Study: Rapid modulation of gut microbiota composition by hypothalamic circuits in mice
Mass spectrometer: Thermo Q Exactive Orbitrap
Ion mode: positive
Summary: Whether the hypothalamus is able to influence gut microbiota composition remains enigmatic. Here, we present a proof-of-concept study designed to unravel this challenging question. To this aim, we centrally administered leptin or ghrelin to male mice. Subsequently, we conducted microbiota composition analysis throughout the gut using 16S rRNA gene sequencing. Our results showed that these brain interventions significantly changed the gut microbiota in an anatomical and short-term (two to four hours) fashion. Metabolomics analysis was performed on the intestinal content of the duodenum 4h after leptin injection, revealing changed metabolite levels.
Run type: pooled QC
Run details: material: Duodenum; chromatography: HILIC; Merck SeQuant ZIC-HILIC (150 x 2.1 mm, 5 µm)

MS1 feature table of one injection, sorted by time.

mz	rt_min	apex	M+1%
730.572	6.76	9.4e4	-
759.572	6.76	6.5e4	-
258.170	6.76	5.9e4	-
369.351	6.76	4.6e4	-
416.337	6.82	9.5e5	-
444.368	6.82	5.2e5	28
101.071	6.82	1.6e5	-
414.321	6.82	1.4e5	-
92.002	6.82	1.3e5	-
84.044	6.82	8.4e4	-
316.223	6.82	6.9e4	-
398.254	6.82	6.8e4	-
881.592	6.82	6.4e4	-
226.658	6.82	6.2e4	-
462.267	6.87	7.3e5	36
536.325	6.87	6.4e5	19
772.584	6.87	2.6e5	45
133.330	6.87	2.1e5	-
852.559	6.87	1.6e5	43
133.580	6.87	5.6e4	-
129.073	6.87	3.3e4	-
570.219	6.87	3.1e4	-
83.058	6.92	1.2e6	-
480.277	6.92	1.0e6	30
533.367	6.92	4.8e5	27
533.359	6.92	4.4e5	32
392.254	6.92	1.2e5	-
593.334	6.92	9.4e4	-
533.652	6.92	7.9e4	-
532.989	6.92	4.2e4	-
60.045	6.92	3.2e4	-
84.057	6.98	1.2e6	-
531.310	6.98	5.8e5	27
83.080	6.98	4.9e5	-
550.352	6.98	1.4e5	-
135.079	6.98	3.1e4	-
174.124	7.03	1.2e6	-
358.222	7.03	8.5e5	-
360.274	7.03	2.9e5	-
244.154	7.03	1.2e5	-
496.272	7.03	1.1e5	-
206.085	7.03	1.1e5	-
346.222	7.08	9.2e5	-
455.322	7.08	5.1e5	21
547.304	7.08	3.1e5	-
443.323	7.08	2.9e5	-
100.112	7.08	2.8e5	-
154.061	7.08	1.1e5	-
880.590	7.08	1.0e5	-
204.142	7.08	9.7e4	-
87.092	7.08	8.3e4	-
414.234	7.08	7.6e4	-
159.124	7.08	5.6e4	-
60.045	7.14	1.2e6	3
379.295	7.14	1.0e6	-
332.243	7.14	7.8e5	19
110.020	7.14	7.1e5	-
144.102	7.14	6.8e5	-
549.320	7.14	6.8e5	32
210.149	7.14	6.0e5	-
83.040	7.14	5.3e5	-
170.081	7.14	5.2e5	12
88.039	7.14	5.2e5	-
824.580	7.14	3.3e5	50
233.152	7.14	3.1e5	-
402.284	7.14	3.0e5	-
173.081	7.14	2.9e5	-
174.112	7.14	2.2e5	-
785.581	7.14	2.0e5	-
85.028	7.14	2.0e5	-
489.307	7.14	1.3e5	-
796.549	7.14	1.3e5	45
72.081	7.14	1.0e5	-
117.104	7.14	1.0e5	-
246.183	7.14	9.4e4	-
142.086	7.14	9.2e4	-
213.160	7.14	7.7e4	-
359.192	7.14	6.3e4	-
97.040	7.14	4.1e4	-
376.225	7.19	1.1e6	21
116.071	7.19	7.4e5	6
70.065	7.19	5.2e5	-
202.144	7.19	4.0e5	-
67.042	7.19	3.9e5	-
558.233	7.19	3.4e5	-
356.206	7.19	3.0e5	-
186.149	7.19	2.1e5	-
165.102	7.19	1.2e5	-
499.251	7.19	9.6e4	-
106.052	7.19	9.5e4	-
173.092	7.19	8.6e4	-
288.155	7.19	8.3e4	-
123.085	7.19	7.1e4	-
132.138	7.19	6.9e4	-
168.138	7.19	6.9e4	-
227.175	7.19	6.8e4	-
199.181	7.19	6.3e4	-
81.025	7.19	6.1e4	-
112.112	7.19	5.0e4	-
144.175	7.19	3.8e4	-
119.090	7.19	3.7e4	-
132.531	7.19	3.5e4	-
441.307	7.24	8.8e5	25
800.580	7.24	3.9e5	57
230.138	7.24	3.8e5	-
429.307	7.24	3.2e5	24
288.192	7.24	1.9e5	-
772.549	7.24	1.4e5	-
798.564	7.24	1.4e5	-
192.159	7.24	1.3e5	-
517.330	7.24	7.2e4	-
124.087	7.24	6.6e4	-
95.056	7.24	5.1e4	-
158.118	7.24	3.2e4	-
514.160	7.30	8.7e5	19
350.101	7.30	7.0e5	-
812.543	7.30	6.1e5	43
247.165	7.30	4.9e5	-
158.096	7.30	4.5e5	-
836.543	7.30	4.4e5	-
170.096	7.30	3.1e5	-
264.126	7.30	1.9e5	-
473.279	7.30	1.0e5	-
838.554	7.30	1.0e5	-
129.102	7.30	1.0e5	-
130.050	7.30	9.8e4	-
515.283	7.30	9.2e4	-
428.214	7.30	6.5e4	-
182.081	7.30	4.5e4	-
168.069	7.30	4.5e4	-
79.029	7.35	6.0e5	-
475.291	7.35	2.9e5	-
400.219	7.35	8.7e4	-
145.108	7.35	7.9e4	-
185.165	7.35	5.9e4	-
346.233	7.35	5.7e4	-
378.238	7.41	1.2e6	19
138.043	7.41	1.2e6	-
258.108	7.41	1.1e6	-
118.123	7.41	7.8e5	7
270.085	7.41	7.4e5	-
220.108	7.41	6.4e5	-
102.066	7.41	5.6e5	-
112.050	7.41	4.8e5	-
235.111	7.41	4.8e5	-
67.042	7.41	4.8e5	-
162.058	7.41	4.7e5	-
83.080	7.41	4.5e5	-
174.149	7.41	2.7e5	-
88.112	7.41	2.5e5	-
85.067	7.41	1.4e5	-
81.042	7.41	1.2e5	-
131.533	7.41	1.0e5	-
130.533	7.41	9.0e4	-
388.253	7.41	8.8e4	-
84.044	7.41	8.0e4	-
85.061	7.41	8.0e4	-
369.351	7.41	7.1e4	-
170.092	7.41	6.0e4	-
135.092	7.41	5.1e4	-
129.066	7.41	4.9e4	-
109.022	7.41	4.8e4	-
68.050	7.41	4.3e4	-
217.155	7.41	4.3e4	-
170.117	7.41	4.0e4	-
373.243	7.41	3.9e4	-
89.071	7.41	3.5e4	-
79.021	7.41	3.4e4	-
222.097	7.46	1.0e6	-
204.087	7.46	7.5e5	-
505.192	7.46	4.7e5	-
302.196	7.46	4.4e5	22
86.060	7.46	2.5e5	-
210.112	7.46	2.1e5	-
195.123	7.46	1.8e5	-
540.375	7.46	1.5e5	-
187.108	7.46	1.3e5	-
528.375	7.46	1.2e5	-
72.081	7.46	1.1e5	-
760.511	7.46	1.1e5	-
461.278	7.46	1.0e5	-
814.554	7.46	9.5e4	45
572.345	7.46	9.2e4	-
151.096	7.46	8.6e4	-
111.020	7.46	8.4e4	-
138.055	7.46	7.7e4	-
113.034	7.46	6.8e4	-
108.081	7.46	3.7e4	-
154.990	7.46	3.0e4	-
316.284	7.52	7.4e5	-
122.096	7.52	4.1e5	-
152.071	7.52	3.9e5	-
130.109	7.52	3.0e5	-
131.090	7.52	2.4e5	-
128.082	7.52	2.1e5	-
186.076	7.52	1.7e5	-
215.139	7.52	1.6e5	-
145.133	7.52	1.3e5	-
266.138	7.52	1.1e5	-
126.055	7.52	1.1e5	-
147.984	7.52	9.7e4	-
529.261	7.52	8.6e4	-
212.149	7.52	6.5e4	-
300.201	7.52	6.4e4	-
80.037	7.52	6.1e4	-
172.133	7.52	5.8e4	-
267.172	7.52	5.7e4	-
89.507	7.52	5.6e4	-
132.077	7.52	5.0e4	-
515.363	7.52	4.8e4	-
136.112	7.52	3.8e4	-
86.096	7.57	1.0e6	-
83.058	7.57	8.6e5	-
416.301	7.57	4.8e5	-
279.079	7.57	4.1e5	-
171.149	7.57	2.6e5	-
532.293	7.57	2.2e5	-
514.302	7.57	2.1e5	-
586.359	7.57	1.4e5	-
152.107	7.57	1.3e5	-
219.136	7.57	1.2e5	-
159.065	7.57	1.1e5	-
130.061	7.57	9.2e4	-
168.065	7.57	6.0e4	-
180.990	7.57	5.4e4	-
440.293	7.57	4.8e4	-
525.303	7.57	4.6e4	-
141.958	7.57	4.2e4	-
310.176	7.57	3.0e4	-
464.313	7.63	8.8e5	-
503.296	7.63	8.4e5	-
221.095	7.63	7.6e5	-
362.209	7.63	7.3e5	16
73.076	7.63	5.0e5	-
148.097	7.63	2.8e5	-
342.191	7.63	1.7e5	-
124.076	7.63	1.5e5	-
330.191	7.63	1.2e5	-
111.055	7.63	8.6e4	-
444.295	7.63	7.4e4	-
257.186	7.63	6.7e4	-
526.359	7.63	4.7e4	-
226.012	7.63	4.6e4	-
168.077	7.63	3.2e4	-
88.076	7.68	1.1e6	4
415.291	7.68	1.0e6	-
304.211	7.68	9.5e5	-
768.553	7.68	3.5e5	44
679.383	7.68	3.5e5	-
304.102	7.68	3.4e5	-
142.026	7.68	3.1e5	-
514.360	7.68	1.6e5	-
103.955	7.68	1.5e5	-
131.126	7.68	1.1e5	-
270.133	7.68	9.7e4	-
82.053	7.68	7.9e4	-
128.071	7.68	6.9e4	-
159.124	7.68	6.8e4	-
157.097	7.68	6.1e4	-
110.060	7.68	5.4e4	-
332.217	7.68	5.2e4	-
117.066	7.68	5.1e4	-
125.107	7.68	4.9e4	-
145.979	7.68	4.6e4	-
140.082	7.68	3.3e4	-
144.102	7.74	1.0e6	-
376.223	7.74	6.0e5	19
508.340	7.74	4.7e5	-
72.081	7.74	1.9e5	-
439.291	7.74	1.8e5	-
218.150	7.74	1.8e5	-
232.167	7.74	1.2e5	-
388.232	7.74	1.1e5	-
125.071	7.74	8.6e4	-
83.051	7.74	8.2e4	-
83.071	7.74	6.6e4	-
604.315	7.74	6.1e4	-
218.224	7.74	5.5e4	-
128.143	7.74	4.0e4	-
188.128	7.79	9.3e5	-
413.275	7.79	6.2e5	18
177.039	7.79	3.6e5	-
348.194	7.79	3.2e5	15
122.027	7.79	2.9e5	-
70.065	7.79	2.9e5	-
447.262	7.79	1.4e5	-
141.102	7.79	1.2e5	-
105.953	7.79	1.0e5	-
288.180	7.79	9.4e4	-
67.029	7.79	8.7e4	-
256.175	7.79	5.4e4	-
233.149	7.85	1.2e6	-
160.142	7.85	1.0e6	-
160.079	7.85	1.0e6	-
110.020	7.85	1.0e6	-
60.045	7.85	9.7e5	-
160.124	7.85	9.5e5	-
160.186	7.85	6.4e5	-
160.122	7.85	6.0e5	-
146.118	7.85	5.9e5	-
83.040	7.85	5.1e5	-
67.042	7.85	4.8e5	-
297.126	7.85	3.8e5	-
101.060	7.85	3.3e5	-
204.123	7.85	3.3e5	-
394.179	7.85	2.9e5	-
222.097	7.85	2.7e5	-
230.152	7.85	2.2e5	-
204.086	7.85	2.0e5	-
60.081	7.85	1.6e5	-
81.042	7.85	1.2e5	-
371.326	7.85	1.2e5	-
136.062	7.85	1.1e5	-
171.113	7.85	1.0e5	-
127.087	7.85	9.6e4	-
500.344	7.85	8.4e4	-
120.065	7.85	7.7e4	-
62.060	7.85	7.7e4	-
112.087	7.85	6.9e4	-
138.055	7.85	6.3e4	-
115.075	7.85	5.4e4	-
520.508	7.85	5.3e4	-
119.090	7.85	5.2e4	-
75.055	7.85	3.6e4	-
468.344	7.90	8.5e5	-
206.045	7.90	7.3e5	-
343.295	7.90	5.2e5	-
160.149	7.90	3.1e5	-
449.275	7.90	3.1e5	-
440.277	7.90	2.5e5	-
274.176	7.90	2.0e5	-
268.103	7.90	1.6e5	-
115.087	7.90	9.9e4	-
106.052	7.90	8.2e4	-
124.087	7.90	7.7e4	-
181.988	7.90	7.6e4	-
110.522	7.90	7.4e4	-
153.066	7.90	7.1e4	-
97.076	7.90	4.7e4	-
520.332	7.90	4.3e4	-
149.046	7.90	3.7e4	-
265.154	7.95	1.2e6	-
316.175	7.95	1.1e6	-
182.985	7.95	9.3e5	5
401.275	7.95	6.1e5	19
141.113	7.95	5.6e5	-
64.016	7.95	4.9e5	-
120.081	7.95	3.3e5	-
105.042	7.95	3.0e5	-
128.082	7.95	3.0e5	-
138.091	7.95	2.0e5	-
79.990	7.95	1.8e5	-
194.117	7.95	1.3e5	-
69.045	7.95	1.1e5	-
224.012	7.95	1.1e5	-
83.049	7.95	8.1e4	-
138.995	7.95	7.5e4	-
112.076	7.95	6.4e4	-
92.037	7.95	6.2e4	-
197.128	7.95	4.4e4	-
512.344	8.01	6.7e5	-
96.064	8.01	4.7e5	-
425.275	8.01	2.8e5	-
445.301	8.01	2.5e5	-
150.058	8.01	1.5e5	-
185.128	8.01	1.5e5	-
433.246	8.01	1.4e5	-
197.001	8.01	9.8e4	-
72.081	8.06	6.2e5	-
104.071	8.06	5.7e5	-
838.629	8.06	5.3e5	-
792.588	8.06	3.1e5	-
83.073	8.06	5.8e4	-
794.604	8.12	6.0e5	42
413.275	8.12	5.6e5	-
473.296	8.12	1.4e5	-
83.068	8.12	9.8e4	-
768.587	8.17	9.4e5	-
387.260	8.17	4.6e5	-
768.552	8.17	3.0e5	-
350.207	8.17	2.7e5	-
798.596	8.17	1.6e5	-
814.629	8.23	4.6e5	-
770.566	8.23	3.2e5	-
167.089	8.23	2.1e5	-
770.599	8.23	1.3e5	-
140.081	8.23	9.2e4	-
800.615	8.29	6.4e5	-
399.259	8.29	5.0e5	23
83.081	8.29	2.6e5	-
443.286	8.29	1.6e5	-
184.065	8.29	1.1e5	-
87.397	8.29	1.1e5	-
732.553	8.34	9.1e5	-
83.064	8.34	2.4e5	-
76.076	8.40	1.0e6	-
104.096	8.40	9.3e5	-
295.165	8.40	8.9e5	-
92.002	8.40	5.6e5	-
346.233	8.40	4.0e5	-
